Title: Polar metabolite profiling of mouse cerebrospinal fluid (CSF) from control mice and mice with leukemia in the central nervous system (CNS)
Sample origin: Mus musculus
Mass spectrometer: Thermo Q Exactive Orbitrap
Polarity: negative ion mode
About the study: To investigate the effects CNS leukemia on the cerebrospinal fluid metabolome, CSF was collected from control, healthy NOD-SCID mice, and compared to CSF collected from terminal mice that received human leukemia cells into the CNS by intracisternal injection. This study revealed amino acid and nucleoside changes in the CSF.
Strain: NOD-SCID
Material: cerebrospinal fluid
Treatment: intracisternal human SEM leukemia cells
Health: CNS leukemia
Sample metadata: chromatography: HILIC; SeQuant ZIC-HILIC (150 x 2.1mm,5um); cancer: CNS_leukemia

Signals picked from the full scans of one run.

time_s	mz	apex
659	105.049	4.7e5
660	135.024	4.7e6
660	198.004	1.4e6
660	459.000	6.1e5
660	156.030	5.5e5
662	361.089	2.0e6
662	421.997	6.1e5
662	536.959	5.6e5
662	381.038	5.4e5
662	232.046	4.8e5
662	295.010	4.7e5
663	261.025	2.0e6
663	616.996	5.3e5
663	134.987	2.6e6
663	135.040	1.4e6
663	527.069	8.5e5
663	504.960	4.7e5
663	423.259	4.6e5
665	437.019	4.9e6
665	416.041	2.7e6
665	135.038	1.6e6
665	135.013	1.4e6
665	312.065	1.3e6
665	207.024	1.2e6
665	135.019	1.1e6
665	89.006	9.9e5
665	422.985	9.0e5
665	228.984	7.0e5
665	206.935	5.7e5
665	422.793	5.5e5
666	438.982	3.8e6
666	647.006	3.5e6
666	457.995	1.1e6
666	135.048	1.0e6
666	180.059	5.0e5
666	438.008	4.7e5
668	207.007	2.2e6
668	207.004	2.0e6
668	438.023	1.2e6
668	295.067	1.0e6
668	437.006	9.3e5
668	602.987	7.8e5
668	207.094	6.1e5
668	357.047	5.9e5
668	396.972	5.5e5
668	362.084	5.1e5
668	272.041	4.7e5
670	135.037	3.7e6
670	135.071	3.2e6
670	307.048	2.9e6
670	378.037	2.6e6
670	279.053	2.6e6
670	157.012	1.8e6
670	534.970	1.8e6
670	255.015	1.0e6
670	306.052	8.7e5
670	105.757	7.6e5
670	423.253	7.1e5
670	439.986	7.1e5
670	377.073	4.9e5
671	456.993	5.5e6
671	164.056	2.2e6
671	197.009	2.2e6
671	171.030	2.1e6
671	380.036	1.7e6
671	359.063	5.8e5
673	104.035	3.6e6
673	71.014	1.6e6
673	363.068	1.5e6
673	315.036	1.2e6
673	345.047	5.3e5
673	185.004	5.0e5
673	236.041	4.7e5
673	135.986	4.5e5
674	176.020	3.6e6
674	422.999	1.3e6
674	279.036	1.2e6
674	105.023	8.5e5
674	208.046	7.7e5
674	257.981	7.2e5
674	333.047	6.2e5
676	423.070	5.0e5
676	229.035	1.6e6
676	253.035	7.5e5
676	153.019	6.2e5
676	422.787	5.2e5
678	207.007	8.3e5
678	332.063	8.1e5
678	310.050	6.0e5
678	160.062	6.0e5
678	112.040	5.4e5
678	164.035	4.8e5
679	291.083	8.7e5
679	325.021	7.3e5
679	265.056	7.0e5
679	132.030	6.3e5
679	257.030	6.0e5
679	156.030	5.6e5
679	320.031	4.7e5
679	351.094	4.5e5
680	543.095	1.0e6
681	335.073	5.2e6
681	309.046	3.9e6
681	261.948	2.4e6
681	465.033	1.5e6
681	135.074	9.8e5
681	310.989	5.5e5
681	271.046	5.0e5
681	119.035	4.7e5
681	172.025	4.6e5
682	257.982	3.1e6
682	364.991	2.8e6
682	228.997	2.7e6
682	602.988	2.5e6
682	350.042	1.3e6
682	416.947	1.1e6
682	350.975	9.7e5
682	459.001	9.1e5
682	363.058	4.9e5
682	127.004	4.8e6
682	249.025	4.0e6
682	317.015	1.9e6
682	267.036	1.8e6
682	185.009	7.9e5
682	303.083	6.8e5
682	130.051	5.4e5
682	295.885	4.5e5
684	362.993	3.9e6
684	275.013	3.0e6
684	305.052	2.0e6
684	426.937	1.6e6
684	396.971	7.4e5
684	197.994	5.9e5
684	74.025	5.8e5
684	291.053	5.5e5
684	265.020	5.1e5
684	333.019	5.1e5
685	337.048	7.4e5
685	483.043	6.1e5
686	135.025	3.7e6
686	221.030	1.3e6
686	245.030	1.2e6
686	259.022	8.6e5
686	197.996	7.7e5
686	184.986	7.4e5
686	142.051	6.9e5
686	201.052	6.4e5
686	162.041	5.9e5
686	278.057	5.6e5
686	156.996	5.4e5
686	139.051	5.2e5
686	261.966	5.0e5
686	329.052	4.7e5
686	395.083	4.6e5
686	166.051	4.5e5
687	375.058	8.2e5
688	341.073	3.7e6
689	239.004	7.9e5
689	357.046	6.8e5
690	306.985	5.8e6
690	362.993	3.4e6
690	364.991	2.3e6
690	257.981	2.1e6
690	275.013	2.1e6
690	426.937	1.4e6
690	602.988	1.0e6
690	259.984	7.1e5
690	416.947	6.1e5
690	204.051	1.6e6
690	360.058	6.5e5
690	125.036	5.3e5
692	206.031	2.0e6
692	134.046	1.5e6
692	403.032	7.5e5
692	119.002	7.2e5
692	219.032	5.7e5
694	245.994	4.5e6
694	135.025	2.4e6
694	291.017	2.2e6
694	80.965	1.6e6
694	201.004	1.5e6
694	280.961	1.1e6
694	262.025	1.0e6
694	421.043	9.2e5
694	366.068	8.7e5
694	118.994	8.3e5
694	134.988	8.0e5
694	339.057	7.4e5
694	203.000	6.6e5
694	153.990	6.3e5
694	289.068	5.5e5
695	234.062	4.8e6
695	263.022	4.0e6
695	197.995	7.2e5
695	396.971	6.8e5
695	182.046	6.0e5
695	336.077	5.7e5
695	290.020	5.5e5
695	358.938	4.6e5
697	149.009	4.6e6
697	72.993	2.0e6
697	368.977	1.5e6
697	277.001	9.5e5
697	359.074	4.5e5
698	257.981	2.2e6
698	319.012	5.4e5
698	404.028	2.5e6
698	365.017	2.0e6
698	292.068	9.5e5
698	316.012	8.6e5
698	197.977	8.4e5
698	135.037	6.7e5
698	364.021	5.7e5
698	264.072	5.6e5
698	235.046	5.4e5
700	219.015	3.2e6
700	144.030	7.8e5
700	130.999	6.5e5
700	190.036	4.6e5
700	163.051	4.6e5
702	100.040	3.8e6
702	395.028	2.4e6
702	273.025	2.0e6
702	127.999	1.8e6
702	135.025	1.2e6
702	265.056	7.1e5
702	154.996	6.1e5
702	306.047	5.8e5
702	250.950	5.6e5
702	394.032	5.0e5
703	440.998	9.1e5
703	300.036	4.7e5
703	303.036	4.4e6
703	336.026	2.3e6
703	179.020	1.7e6
703	458.903	1.0e6
703	315.036	4.9e5
703	348.058	4.5e5
705	416.947	4.9e6
705	364.991	4.7e6
705	259.984	4.5e6
705	169.992	3.9e6
705	362.993	3.2e6
705	350.975	2.8e6
705	152.989	2.4e6
705	267.036	2.4e6
705	426.937	2.3e6
705	275.013	2.0e6
705	276.987	2.0e6
705	409.099	1.5e6
705	188.020	1.0e6
705	602.988	8.7e5
705	353.054	8.7e5
705	439.035	8.4e5
705	605.004	7.9e5
705	100.986	7.4e5
705	349.078	6.5e5
705	423.058	5.6e5
705	148.062	5.6e5
705	171.030	4.9e5
706	441.050	1.8e6
706	417.053	1.2e6
706	313.004	4.1e6
706	381.049	3.5e6
706	100.988	3.3e6
706	397.044	2.3e6
706	406.044	2.3e6
706	424.055	1.9e6
706	362.084	1.7e6
706	443.014	1.6e6
706	409.044	1.3e6
706	312.008	1.2e6
706	343.031	9.0e5
706	383.064	8.7e5
706	197.977	8.4e5
706	367.033	8.0e5
706	297.025	7.5e5
706	237.025	7.4e5
706	481.064	7.1e5
706	380.052	6.5e5
706	485.059	6.4e5
706	271.010	5.7e5
706	419.069	5.6e5
706	381.079	5.4e5
706	365.055	4.8e5
706	323.062	4.7e5
706	241.035	4.5e5
708	263.041	2.0e6
708	497.060	1.3e6
708	396.047	5.4e5
708	187.025	4.5e6
708	336.057	3.0e6
708	337.041	1.4e6
708	403.053	1.3e6
708	165.033	1.2e6
708	379.089	9.2e5
708	307.029	5.1e5
708	191.037	4.9e5
708	233.030	4.9e5
708	495.044	4.7e5
710	170.010	1.3e6
710	262.025	1.2e6
710	166.975	1.1e6
710	165.048	8.7e5
710	651.077	6.1e5
711	245.011	2.2e6
711	377.015	6.3e5
711	322.971	5.9e6
711	263.022	4.5e6
711	304.000	3.6e6
711	418.960	2.6e6
711	340.982	2.0e6
711	338.966	1.3e6
711	129.969	6.5e5
711	244.015	6.2e5
711	144.946	5.7e5
711	155.035	5.3e5
711	173.026	5.2e5
711	88.983	4.7e5
713	278.015	2.5e6
713	200.953	1.9e6
713	235.027	1.6e6
713	364.052	1.4e6
713	161.026	1.2e6
713	410.991	1.1e6
713	286.001	7.3e5
713	150.952	7.2e5
713	320.994	6.3e5
713	130.966	5.8e5
713	321.009	5.8e5
713	531.032	4.7e5
714	132.995	4.1e6
714	290.948	4.1e6
714	128.968	3.8e6
714	335.062	2.6e6
714	226.932	1.9e6
714	277.001	1.8e6
714	154.947	1.5e6
714	296.026	1.4e6
714	131.999	1.4e6
714	203.983	1.3e6
714	89.011	1.3e6
714	205.035	1.1e6
714	323.007	9.2e5
714	84.009	9.0e5
714	361.022	9.0e5
714	149.954	8.8e5
714	269.015	8.4e5
714	200.965	8.3e5
714	158.010	7.5e5
714	135.025	7.3e5
714	114.984	6.9e5
714	215.056	5.9e5
714	255.015	5.0e5
715	376.895	1.5e6
715	305.063	4.6e5
716	204.980	4.2e6
716	299.916	3.9e6
716	221.939	3.9e6
716	90.992	3.4e6
716	88.991	3.1e6
716	300.914	2.8e6
716	261.006	1.2e6
716	304.012	1.2e6
716	242.031	1.2e6
716	110.970	8.8e5
716	178.983	7.0e5
716	88.993	6.8e5
716	220.931	5.3e5
716	301.057	5.0e5
719	232.015	8.9e5
719	257.982	5.5e5
719	510.957	5.1e5
719	88.966	8.8e5
719	289.001	8.6e5
719	203.001	5.5e5
721	210.972	1.3e6
721	286.919	7.6e5
721	617.154	6.6e5
721	425.094	5.0e5
721	202.941	4.9e5
721	288.950	4.6e5
722	285.025	5.7e5
722	246.062	5.7e5
722	204.999	1.5e6
722	403.033	5.4e5
724	306.986	3.8e6
724	233.011	3.7e6
724	396.960	2.6e6
724	257.981	1.6e6
724	362.993	1.2e6
724	379.033	1.2e6
724	353.054	6.0e5
724	139.051	4.5e5
724	272.918	4.5e5
726	219.015	1.2e6
726	306.998	1.0e6
726	152.035	5.8e5
726	346.993	5.3e5
727	276.036	5.6e6
